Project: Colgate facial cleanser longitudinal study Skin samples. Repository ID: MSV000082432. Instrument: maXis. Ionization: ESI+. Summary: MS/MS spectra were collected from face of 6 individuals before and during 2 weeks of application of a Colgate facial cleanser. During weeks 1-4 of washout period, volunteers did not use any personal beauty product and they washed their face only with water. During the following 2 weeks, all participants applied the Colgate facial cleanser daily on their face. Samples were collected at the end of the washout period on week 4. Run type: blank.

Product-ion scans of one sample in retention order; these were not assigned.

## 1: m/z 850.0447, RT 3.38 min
166.028   723 | 194.969   644 | 228.906   701 | 234.970   576 |
248.912   554 | 254.981   734 | 281.042   463 | 299.939   520 |
311.192   452 | 319.941   768 | 339.940   836 | 341.128   418 |
348.975   441 | 360.946   949 | 369.939   599 | 442.983   441 |
451.974   926 | 471.957   915 | 503.957   701 | 563.961   757 |
611.251   418 | 644.119   475 | 655.979   881 | 675.986   2859 |
677.009   407 | 679.956   565 | 758.524   520 | 765.945   655 |
805.273   847 | 807.997   9999 | 808.439   508 | 809.004   701 |
809.995   407 | 850.047   3503

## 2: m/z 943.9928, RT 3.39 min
168.068   1933 | 219.138   1160 | 245.085   1546 | 258.866   2062 |
265.063   1237 | 369.947   1289 | 387.163   1031 | 442.930   1005 |
587.214   773 | 625.260   1031 | 628.116   1315 | 675.147   1443 |
685.401   799 | 694.899   1185 | 830.018   1263 | 841.134   1108 |
943.989   9999

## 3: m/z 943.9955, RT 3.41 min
214.939   852 | 248.908   710 | 311.173   892 | 329.236   1055 |
396.963   1400 | 413.122   649 | 475.275   690 | 479.265   933 |
523.198   1116 | 559.011   487 | 562.984   649 | 651.349   345 |
662.440   649 | 714.867   690 | 726.277   608 | 726.862   710 |
731.142   710 | 781.012   649 | 863.556   365 | 877.426   771 |
879.856   568 | 943.986   9999

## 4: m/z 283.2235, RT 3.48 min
95.082   4978 | 101.059   2932 | 207.029   2489 | 219.124   1911 |
219.205   2666 | 230.196   2044 | 238.228   1999 | 240.225   1511 |
242.939   1999 | 243.801   1777 | 247.244   1333 | 257.243   2489 |
265.247   3911 | 281.197   2311 | 283.220   9999

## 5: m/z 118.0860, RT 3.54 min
83.082   2771 | 118.086   9999

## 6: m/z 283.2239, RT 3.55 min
109.108   1682 | 121.949   571 | 205.198   1872 | 209.185   1047 |
215.024   1714 | 217.144   1650 | 221.079   1016 | 223.090   1142 |
231.062   1682 | 239.161   1777 | 241.216   1936 | 242.837   793 |
243.289   857 | 245.235   2571 | 248.249   1174 | 263.229   1142 |
265.142   1968 | 265.255   1745 | 267.235   1269 | 277.101   1682 |
283.226   9999

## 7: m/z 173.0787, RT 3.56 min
99.006   1064 | 109.101   1044 | 111.040   967 | 131.033   948 |
150.009   1102 | 167.000   657 | 173.076   9999

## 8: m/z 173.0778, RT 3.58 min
84.959   656 | 113.985   474 | 130.968   680 | 133.013   401 |
148.978   559 | 151.031   1178 | 157.087   1191 | 157.120   535 |
173.079   9999

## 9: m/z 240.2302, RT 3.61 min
81.072   758 | 95.079   1895 | 96.090   2508 | 125.058   2536 |
131.031   9999 | 131.053   991 | 132.037   1925 | 147.065   1778 |
153.127   1867 | 161.128   612 | 163.114   1399 | 170.019   2216 |
175.076   1545 | 177.079   3411 | 182.046   496 | 193.163   1867 |
203.115   1516 | 205.156   525 | 205.195   1662 | 210.159   1633 |
217.080   1487 | 221.117   1575 | 221.223   1575 | 222.190   1195 |
223.206   1720 | 235.204   1166

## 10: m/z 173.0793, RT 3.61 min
95.079   1485 | 114.976   1400 | 149.009   972 | 150.016   1229 |
157.083   1771 | 173.078   9999

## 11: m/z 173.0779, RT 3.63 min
82.029   1106 | 131.031   2807 | 133.012   719 | 149.941   830 |
173.079   9999

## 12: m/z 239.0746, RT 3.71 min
99.076   989 | 119.088   1027 | 131.032   9999 | 132.030   856 |
157.010   1255 | 174.026   1216 | 179.109   1178 | 187.032   742 |
200.991   742 | 204.181   989 | 210.038   1103 | 237.143   1083

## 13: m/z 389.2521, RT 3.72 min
113.126   749 | 149.018   1461 | 185.162   1782 | 279.158   1088 |
288.917   1105 | 291.245   784 | 299.184   784 | 305.128   820 |
325.326   1052 | 329.209   945 | 335.124   749 | 348.980   641 |
387.241   641 | 389.250   9999

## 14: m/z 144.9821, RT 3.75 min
89.060   1501 | 103.958   1211 | 105.040   1380 | 110.059   1307 |
111.979   774 | 121.966   5546 | 122.020   1380 | 144.980   9999

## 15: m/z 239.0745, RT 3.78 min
85.062   6068 | 96.993   3810 | 123.077   7973 | 127.015   6664 |
131.023   8453 | 133.084   8806 | 135.067   9999 | 139.035   5474 |
177.103   7382 | 181.162   5952 | 200.997   5118 | 205.194   5118 |
223.164   5830 | 237.149   5715

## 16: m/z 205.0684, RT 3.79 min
76.048   1020 | 81.030   2090 | 99.006   9999 | 99.032   920 |
102.947   1388 | 155.105   870 | 157.028   736 | 171.097   836 |
175.019   2793 | 178.040   736 | 179.013   652 | 186.113   736 |
187.080   970 | 205.067   5185

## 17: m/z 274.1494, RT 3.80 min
75.040   2123 | 90.058   2409 | 91.040   9999 | 126.073   1835 |
161.094   1798 | 161.127   3166 | 165.129   1763 | 166.107   3452 |
167.071   2123 | 182.087   2158 | 193.200   1907 | 225.980   2230 |
239.169   2086 | 245.101   1402 | 270.869   828 | 272.233   1439 |
274.149   2734

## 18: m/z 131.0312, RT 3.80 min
103.945   738 | 131.031   9999

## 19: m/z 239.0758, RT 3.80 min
109.103   2771 | 122.058   2018 | 131.031   9999 | 145.089   1175 |
171.147   1326 | 193.166   2018 | 221.105   783

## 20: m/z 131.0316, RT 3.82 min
77.999   743 | 86.098   536 | 131.032   9999

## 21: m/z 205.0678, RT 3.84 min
81.033   4401 | 99.006   9999 | 115.077   629 | 118.080   755 |
154.992   849 | 159.101   912 | 175.019   3725 | 187.037   1211 |
198.951   786 | 205.069   7939

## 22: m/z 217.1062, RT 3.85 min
87.044   2461 | 100.078   3596 | 108.046   1672 | 108.962   2145 |
131.972   1514 | 141.091   1830 | 143.034   1104 | 172.036   1324 |
181.090   2082 | 181.160   2429 | 199.090   1514 | 199.166   1324 |
200.070   2461 | 201.152   1545 | 217.107   9999

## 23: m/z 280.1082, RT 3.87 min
81.031   861 | 109.098   990 | 141.085   1169 | 149.026   909 |
157.046   876 | 173.040   9999 | 207.136   942 | 214.075   828 |
215.056   633 | 226.149   552 | 258.026   1071 | 258.166   925 |
261.085   584 | 261.243   519 | 262.236   990 | 262.261   1055 |
263.248   812 | 278.184   974 | 280.107   1315

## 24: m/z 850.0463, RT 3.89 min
105.032   1405 | 175.984   825 | 216.087   809 | 228.974   626 |
230.926   1084 | 245.937   901 | 247.001   977 | 253.152   657 |
311.187   733 | 319.942   1130 | 327.136   947 | 338.111   1069 |
342.927   611 | 354.120   733 | 389.945   687 | 410.978   840 |
421.315   1008 | 467.069   611 | 471.963   1297 | 500.999   1038 |
515.394   779 | 538.479   702 | 563.973   1710 | 575.382   916 |
586.086   748 | 601.347   611 | 635.975   886 | 656.029   672 |
675.965   1374 | 707.036   1053 | 765.967   1038 | 771.449   718 |
777.407   641 | 807.997   9999 | 808.993   1863 | 850.042   7587

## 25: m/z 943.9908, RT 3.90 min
309.149   1478 | 334.885   1348 | 380.286   2087 | 429.993   1782 |
476.860   1913 | 488.278   1957 | 581.021   1305 | 723.165   913 |
763.532   1695 | 814.576   522 | 899.725   1565 | 907.177   1782 |
943.988   9999

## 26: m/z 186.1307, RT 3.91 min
95.011   2380 | 99.051   2262 | 107.052   1618 | 112.991   1761 |
116.985   1405 | 127.091   2549 | 131.005   1904 | 142.962   1119 |
144.026   1071 | 146.995   1333 | 155.972   1691 | 161.099   1023 |
163.115   7641 | 167.103   1666 | 168.182   1095 | 170.067   1142 |
176.021   1190 | 181.124   3713 | 186.131   9999

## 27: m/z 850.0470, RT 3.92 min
146.113   707 | 216.958   655 | 233.989   976 | 245.928   553 |
246.920   720 | 247.933   976 | 249.903   450 | 259.945   861 |
277.207   823 | 277.980   643 | 289.953   810 | 296.977   591 |
299.930   797 | 319.943   1285 | 324.223   488 | 328.966   630 |
339.961   668 | 340.933   488 | 359.943   604 | 372.955   591 |
466.110   758 | 523.932   501 | 543.953   655 | 553.974   732 |
563.956   707 | 568.297   707 | 647.456   758 | 655.985   810 |
656.976   540 | 675.972   2610 | 676.019   771 | 676.993   758 |
749.362   565 | 808.005   9999 | 808.986   463 | 850.060   3110

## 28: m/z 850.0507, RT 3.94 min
132.087   473 | 141.119   576 | 227.137   1020 | 237.952   501 |
248.904   624 | 265.016   605 | 299.915   482 | 309.018   473 |
317.938   482 | 321.927   624 | 337.951   435 | 340.923   605 |
344.941   463 | 389.963   794 | 414.952   548 | 472.149   803 |
484.191   425 | 492.079   444 | 543.974   1153 | 563.990   1636 |
583.963   425 | 651.207   406 | 675.988   803 | 678.033   643 |
696.019   463 | 698.014   576 | 808.000   9999 | 809.015   1947 |
850.057   3222

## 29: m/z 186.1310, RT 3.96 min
75.042   950 | 99.062   1841 | 107.051   1783 | 112.988   872 |
117.073   1163 | 133.020   833 | 137.010   988 | 145.106   1415 |
161.097   523 | 163.114   8446 | 164.117   1260 | 173.081   1725 |
181.125   3913 | 186.130   9999

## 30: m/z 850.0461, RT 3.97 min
128.964   465 | 173.135   436 | 227.923   485 | 236.959   591 |
245.938   543 | 248.918   756 | 257.940   688 | 291.929   746 |
297.935   795 | 317.936   678 | 319.938   843 | 328.864   465 |
339.904   426 | 359.942   969 | 431.957   659 | 439.684   465 |
447.179   930 | 451.937   485 | 451.970   436 | 469.164   407 |
543.962   523 | 563.961   436 | 583.977   630 | 594.167   630 |
597.975   417 | 655.995   485 | 661.850   504 | 675.986   1318 |
678.972   417 | 693.351   572 | 695.931   475 | 767.968   455 |
808.000   9999 | 808.202   455 | 809.004   2239 | 810.008   862

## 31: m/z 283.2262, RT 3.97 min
116.105   2605 | 126.098   2436 | 137.131   3066 | 141.089   1891 |
168.148   3361 | 197.155   2142 | 217.192   1891 | 242.208   2395 |
245.099   1806 | 247.174   2059 | 247.244   5585 | 249.144   1722 |
249.215   2436 | 250.926   2226 | 264.272   1387 | 265.116   1597 |
265.792   798 | 265.842   1008 | 266.221   2646 | 267.145   1344 |
281.218   1932 | 283.226   9999

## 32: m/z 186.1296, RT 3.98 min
75.025   1750 | 89.042   719 | 99.060   2438 | 127.073   3344 |
134.085   2905 | 134.991   2063 | 141.101   2312 | 161.972   531 |
163.005   2219 | 163.114   8593 | 164.112   1531 | 167.067   1562 |
181.130   5092 | 182.930   1374 | 186.131   9999

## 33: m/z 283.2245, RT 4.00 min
127.074   1116 | 137.095   1286 | 147.074   1795 | 150.099   1383 |
164.930   1699 | 186.994   1311 | 187.095   1286 | 191.066   558 |
200.063   704 | 235.005   1311 | 237.110   388 | 240.163   1189 |
241.207   1044 | 243.001   874 | 246.809   267 | 247.165   1165 |
249.209   1529 | 265.260   1068 | 269.076   850 | 281.217   2160 |
283.224   9999

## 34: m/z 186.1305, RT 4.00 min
112.990   1118 | 127.095   1720 | 141.093   1161 | 145.111   1139 |
146.959   1183 | 151.028   1097 | 163.000   1204 | 163.113   9999 |
167.111   1268 | 167.143   1634 | 173.123   1677 | 181.125   4065 |
182.008   1032 | 186.132   5180

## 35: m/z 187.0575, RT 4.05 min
131.972   1838 | 141.051   1869 | 151.020   1463 | 163.112   7631 |
171.051   2025 | 187.056   9999

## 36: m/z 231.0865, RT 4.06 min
160.987   1601 | 163.029   1523 | 184.166   2265 | 229.219   1367 |
231.088   9999

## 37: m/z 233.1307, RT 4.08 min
92.057   1246 | 100.069   961 | 105.072   765 | 147.010   1174 |
170.962   712 | 175.061   908 | 178.068   1174 | 190.110   997 |
192.026   871 | 192.091   747 | 199.060   729 | 202.079   302 |
204.100   997 | 206.103   1282 | 215.084   1050 | 215.125   1050 |
217.118   1121 | 218.109   694 | 233.129   9999

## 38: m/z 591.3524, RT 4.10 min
205.095   470 | 233.133   1001 | 278.190   9999 | 279.194   1457

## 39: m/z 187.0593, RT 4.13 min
93.037   1930 | 119.006   2008 | 141.086   1506 | 143.073   2510 |
160.044   1621 | 163.117   2741 | 164.112   1042 | 166.021   1699 |
170.093   3823 | 171.100   2278 | 173.042   772 | 181.111   2702 |
182.020   3823 | 187.058   9999

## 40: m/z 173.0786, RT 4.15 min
99.006   733 | 116.966   774 | 131.028   2434 | 155.969   802 |
173.079   9999
